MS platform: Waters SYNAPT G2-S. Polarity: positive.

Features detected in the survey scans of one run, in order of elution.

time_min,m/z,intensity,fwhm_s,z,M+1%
4.29,786.093,2.2e2,5,-,-
4.29,222.111,7.6e1,2,-,-
4.30,159.059,1.8e2,5,-,-
4.30,172.944,1.7e2,5,-,-
4.30,161.096,9.7e1,5,-,-
4.30,512.079,2.2e2,5,-,-
4.30,513.614,1.6e2,6,-,-
4.31,128.953,1.8e2,6,-,-
4.32,214.954,3.4e2,3,-,-
4.32,210.112,1.8e2,6,-,-
4.33,157.043,2.6e2,6,-,-
4.33,778.611,1.9e2,3,-,-
4.33,511.745,1.4e2,2,-,-
4.33,429.033,1.4e2,2,-,-
4.33,154.933,1.1e2,3,-,-
4.33,219.059,1.1e2,5,-,-
4.34,797.076,2.0e2,19,-,-
4.34,808.070,9.3e1,3,-,-
4.35,187.146,2.8e2,2,-,-
4.35,170.128,2.2e2,8,-,-
4.35,171.149,2.0e2,3,-,-
4.35,217.104,1.3e2,4,-,-
4.36,126.023,1.1e2,9,-,-
4.36,786.581,9.5e1,5,-,-
4.36,385.064,8.4e1,4,-,-
4.36,136.931,1.9e2,3,-,-
4.36,132.102,1.5e2,10,-,-
4.36,789.093,1.3e2,4,-,-
4.36,177.126,1.1e2,6,-,-
4.36,157.974,9.2e1,6,-,-
4.38,808.569,8.4e1,7,-,-
4.39,778.604,2.2e2,4,-,-
4.43,102.970,9.4e1,5,-,-
4.43,838.161,7.7e1,7,-,-
4.44,172.944,2.6e2,1,-,-
4.44,101.008,1.4e2,9,-,-
4.44,121.040,1.1e2,7,-,-
4.44,143.020,1.0e2,7,-,-
4.46,385.064,1.4e2,3,-,-
4.47,197.132,1.3e2,9,-,-
4.48,426.574,2.6e2,9,-,-
4.48,219.056,9.0e1,3,-,-
4.49,125.026,2.8e2,7,-,-
4.49,786.087,1.5e2,4,-,-
4.49,186.059,8.9e1,5,-,-
4.49,254.947,8.4e1,4,-,-
4.51,727.134,2.5e2,5,-,-
4.52,195.121,1.9e2,10,-,-
4.52,338.974,1.7e2,3,-,-
4.52,152.917,1.5e2,4,-,-
4.52,198.976,1.7e2,4,-,-
4.52,511.744,1.4e2,2,-,-
4.53,111.092,3.1e2,5,-,-
4.53,128.954,2.8e2,8,-,-
4.53,229.099,1.5e2,2,-,-
4.53,130.933,8.4e1,3,-,-
4.54,197.128,1.8e2,2,-,-
4.55,171.149,2.4e2,2,-,-
4.55,136.931,1.9e2,3,-,-
4.55,163.040,6.6e1,7,-,-
4.55,122.060,2.1e2,2,-,-
4.55,331.170,2.0e2,2,-,-
4.56,229.103,1.8e2,3,-,-
4.56,102.969,1.4e2,4,-,-
4.56,157.976,1.1e2,3,-,-
4.56,786.586,1.0e2,8,-,-
4.57,778.108,2.4e2,6,-,-
4.57,99.979,2.0e2,6,-,-
4.57,210.112,1.9e2,11,-,-
4.57,129.102,1.2e2,8,-,-
4.57,154.977,8.4e1,3,-,-
4.59,562.604,1.8e2,6,-,-
4.60,420.086,3.2e2,6,-,-
4.60,142.034,1.2e2,8,-,-
4.63,839.161,1.4e2,3,-,-
4.64,121.040,7.7e1,6,-,-
4.65,688.156,1.3e2,9,-,-
4.66,384.563,2.6e2,9,-,-
4.66,172.944,2.3e2,19,-,-
4.66,197.129,1.4e2,8,-,-
4.67,240.986,2.9e2,6,-,-
4.67,159.060,2.7e2,4,-,-
4.67,198.976,2.2e2,1,-,-
4.67,182.190,2.1e2,7,-,-
4.67,778.104,1.7e2,4,-,-
4.67,84.996,1.7e2,8,-,-
4.67,170.096,1.6e2,6,-,-
4.67,124.087,1.4e2,7,-,-
4.68,838.162,3.5e2,12,-,-
4.68,420.082,3.4e2,3,-,-
4.68,149.023,2.6e2,3,-,-
4.68,192.160,8.0e1,6,-,-
4.69,438.555,1.7e2,3,2,86
4.69,786.086,9.3e1,3,-,-
4.70,331.170,2.6e2,2,-,-
4.70,264.932,5.9e1,5,-,-
4.71,102.969,1.7e2,9,-,-
4.71,139.048,1.2e2,6,-,-
4.72,183.113,3.5e2,2,-,-
4.73,157.043,2.1e2,3,-,-
